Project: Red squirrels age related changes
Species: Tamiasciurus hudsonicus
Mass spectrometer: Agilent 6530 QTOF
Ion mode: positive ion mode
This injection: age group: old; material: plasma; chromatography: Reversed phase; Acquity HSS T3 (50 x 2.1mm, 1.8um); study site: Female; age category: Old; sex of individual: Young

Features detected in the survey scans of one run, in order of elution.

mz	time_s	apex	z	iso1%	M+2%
780.979	1347	5.2e3	-	-	-
606.416	1347	4.5e3	-	-	-
600.466	1347	3.1e3	-	-	-
649.449	1347	8.0e3	1	37	-
520.808	1347	7.8e3	-	-	-
617.276	1347	5.8e3	1	50	-
644.487	1347	2.5e3	-	-	-
259.632	1348	9.2e3	-	-	-
427.341	1348	7.8e3	1	35	-
535.331	1348	7.8e3	2	50	-
693.474	1348	6.0e3	-	-	-
409.236	1348	5.3e3	-	-	-
521.337	1348	5.2e3	-	-	-
737.500	1348	4.6e3	-	-	-
614.260	1348	2.9e3	1	37	67
274.655	1348	1.3e4	-	-	-
602.297	1348	5.4e3	1	40	-
620.402	1348	2.8e3	-	-	-
402.264	1348	2.5e3	-	-	-
145.954	1349	1.4e4	1	10	-
140.995	1349	1.1e4	-	-	-
490.311	1349	4.7e3	-	-	-
513.353	1349	7.0e3	-	-	-
277.215	1349	4.2e3	-	-	-
506.338	1349	3.1e3	-	-	-
302.245	1349	3.1e3	-	-	-
565.372	1349	2.6e3	-	-	-
577.282	1349	2.5e3	-	-	-
321.242	1350	7.0e3	-	-	-
469.319	1350	6.7e3	-	-	-
433.301	1350	6.5e3	-	-	-
435.308	1350	5.6e3	-	-	-
322.269	1350	5.5e3	-	-	-
311.254	1350	5.2e3	-	-	-
483.315	1350	4.8e3	-	-	-
471.312	1350	4.0e3	-	-	-
327.229	1350	3.8e3	-	-	-
413.274	1350	3.4e3	-	-	-
477.332	1350	3.3e3	-	-	-
459.311	1350	3.3e3	-	-	-
